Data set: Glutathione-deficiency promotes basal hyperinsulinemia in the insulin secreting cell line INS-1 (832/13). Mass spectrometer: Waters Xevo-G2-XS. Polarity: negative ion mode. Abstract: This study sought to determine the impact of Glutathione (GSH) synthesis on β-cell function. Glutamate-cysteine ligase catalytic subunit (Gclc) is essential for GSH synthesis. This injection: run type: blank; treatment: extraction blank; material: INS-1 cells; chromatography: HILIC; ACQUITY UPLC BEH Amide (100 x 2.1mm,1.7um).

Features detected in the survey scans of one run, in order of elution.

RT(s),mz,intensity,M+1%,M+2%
318,756.127,4.8e3,-,-
318,524.133,3.1e4,16,-
318,217.109,3.0e4,13,-
318,510.117,1.7e4,17,-
318,382.110,1.2e4,18,-
318,546.114,1.2e4,21,-
318,112.984,9.8e3,-,-
318,464.111,9.2e3,-,-
318,532.098,7.3e3,-,-
318,614.103,6.1e3,-,-
318,198.073,5.8e3,-,-
318,482.113,5.7e3,-,-
318,496.100,5.3e3,-,-
318,426.073,5.1e3,-,-
318,226.070,5.1e3,-,-
318,764.972,4.6e3,-,-
318,532.980,4.6e3,-,-
318,262.068,4.3e3,-,-
318,248.063,4.3e3,-,-
319,346.111,4.9e4,14,-
319,158.081,2.9e4,9,-
319,428.113,2.8e4,16,-
319,252.098,2.0e4,-,-
319,592.117,1.4e4,20,-
319,401.097,9.0e3,29,-
319,578.103,6.0e3,-,-
319,300.104,5.3e3,-,-
319,579.240,4.1e3,-,-
319,450.093,4.0e3,-,-
319,247.119,6.2e3,-,-
319,234.133,5.4e3,-,-
319,414.094,5.1e3,-,-
319,468.095,3.8e3,-,-
319,221.031,7.7e3,-,-
319,326.099,5.9e3,-,-
319,246.981,1.3e4,-,-
319,280.091,4.3e3,-,-
319,368.976,4.1e3,-,-
319,99.005,3.8e3,-,-
320,279.091,4.4e3,-,-
322,588.127,6.9e3,28,-
322,316.069,4.8e3,-,-
322,610.115,4.5e3,-,-
322,670.124,3.8e3,40,-
322,134.046,3.7e3,-,-
322,410.106,3.0e4,18,-
322,160.075,2.3e4,11,-
322,506.124,1.8e4,19,-
322,427.095,1.6e4,-,-
322,707.226,1.4e4,36,-
322,196.993,1.3e4,-,-
322,446.102,1.1e4,20,-
322,180.065,1.1e4,-,-
322,202.086,1.0e4,-,-
322,602.199,9.6e3,28,-
322,438.159,8.5e3,24,-
322,492.108,7.8e3,23,-
322,643.231,7.7e3,33,-
322,307.054,5.5e3,-,-
322,363.100,5.0e3,-,-
322,528.103,4.9e3,27,-
322,304.081,4.6e3,-,-
322,623.220,4.4e3,-,-
322,518.190,4.4e3,28,26
322,292.136,4.3e3,-,-
322,432.084,4.3e3,-,-
322,670.134,4.2e3,-,-
322,326.062,4.0e3,-,-
322,334.138,4.0e3,-,-
322,610.106,4.0e3,27,-
322,279.125,4.0e3,-,-
322,165.054,3.9e3,-,-
322,244.058,3.8e3,-,-
322,522.169,1.9e4,25,-
322,225.046,7.3e3,-,-
322,310.095,6.2e3,-,-
322,458.173,5.9e3,28,-
322,364.101,5.0e3,-,-
322,580.217,4.7e3,40,-
322,91.049,4.3e3,-,-
322,538.204,4.0e3,27,-
322,321.066,3.9e3,-,-
323,400.111,2.9e4,-,-
323,239.065,2.7e4,11,-
323,157.061,1.6e4,-,-
323,417.142,1.4e4,18,-
323,337.113,1.3e4,16,-
323,116.071,1.1e4,7,-
323,130.086,7.3e3,-,-
323,225.049,6.3e3,22,-
323,292.140,4.8e3,-,-
323,188.092,4.4e3,-,-
323,403.069,3.8e3,-,-
323,485.082,3.6e3,-,-
323,179.043,6.7e3,-,-
323,386.083,9.5e3,-,-
323,255.232,7.6e3,-,-
323,388.030,4.2e3,-,-
325,322.067,2.8e4,11,6
325,232.925,1.0e4,-,-
325,497.170,4.6e3,-,-
325,190.037,4.5e3,-,-
325,172.956,3.0e4,-,-
325,232.922,8.9e3,18,-
326,201.024,5.8e3,-,-
327,187.107,1.2e4,-,-
328,179.053,4.5e3,-,-
328,186.087,2.8e4,-,-
328,168.076,6.1e3,-,-
329,248.970,1.2e4,-,-
329,253.093,4.7e3,-,-
329,364.059,7.3e3,17,-
329,446.061,5.4e3,-,-
329,304.038,3.8e3,-,-
329,505.098,6.7e3,-,-
329,594.134,6.7e3,27,20
329,298.104,6.4e3,-,-
330,378.130,2.8e4,15,8
330,454.184,1.5e4,24,11
330,341.093,1.3e4,-,-
330,74.023,1.2e4,-,-
330,481.184,1.2e4,-,-
330,423.095,9.7e3,-,-
330,482.131,7.5e3,-,-
330,327.128,7.0e3,-,-
330,263.100,6.7e3,-,-
330,564.135,6.2e3,-,-
330,419.164,6.2e3,20,-
330,433.172,4.8e3,-,-
330,292.014,4.4e3,-,-
330,541.163,4.1e3,-,-
330,431.147,4.1e3,-,-
330,203.027,2.9e4,6,-
330,140.032,8.9e3,-,-
330,222.037,5.9e3,-,-
330,176.008,3.9e3,-,-
330,366.164,3.7e3,27,-
330,363.075,3.6e3,-,-
331,145.060,4.5e3,-,-
332,187.097,1.8e4,-,-
333,217.109,2.6e4,-,-
333,253.087,1.9e4,-,-
333,248.973,1.2e4,-,-
335,252.098,2.5e4,-,-
335,292.103,8.0e3,-,-
335,249.080,5.4e3,19,-
335,313.079,3.6e4,15,9
335,247.119,7.3e3,-,-
335,279.091,6.7e3,26,-
335,218.112,4.9e3,-,-
335,278.121,4.7e3,-,-
335,263.096,4.2e3,-,-
335,248.970,1.2e4,-,-
335,400.110,8.2e3,24,-
336,156.011,4.1e3,-,-
336,360.137,3.5e4,15,3
336,359.140,6.4e3,-,-
338,260.092,3.7e3,-,-
338,232.925,1.5e4,-,-
339,156.026,8.6e3,-,-
339,165.040,2.3e4,8,-
339,162.029,2.3e4,-,-
340,357.138,1.4e4,-,-
340,301.075,4.5e4,9,2
340,455.185,2.3e4,21,5
340,298.103,7.3e3,-,-
340,216.365,6.9e3,-,-
340,476.178,1.1e4,21,10
341,346.159,7.2e3,20,-
342,151.098,4.0e3,14,-
342,280.064,9.1e3,-,-
342,177.077,1.4e4,-,-
343,280.067,8.6e3,-,-
343,252.098,3.9e3,-,-
343,146.964,3.9e3,-,-
343,248.973,1.2e4,-,-
343,217.109,5.7e3,-,-
344,292.890,4.2e3,-,-
345,232.922,1.5e4,-,-
345,460.164,2.9e4,17,4
345,286.058,1.0e4,-,-
345,387.113,3.9e3,-,-
345,496.172,3.7e3,-,-
345,579.205,2.2e4,24,9
345,401.128,1.1e4,-,-
345,215.114,9.3e3,-,-
345,166.017,3.7e3,-,-
346,270.221,8.7e3,-,-
346,535.179,2.4e4,21,9
346,94.979,1.2e4,-,-
346,269.219,4.5e3,-,-
346,506.153,3.1e4,18,9
346,172.071,9.7e3,-,-
347,172.956,4.1e4,-,-
347,453.144,4.3e3,-,-
347,305.081,4.3e3,-,-
347,173.956,4.0e3,-,-
347,278.042,1.6e4,-,-
347,232.925,1.6e4,-,-
347,380.093,5.4e3,-,-
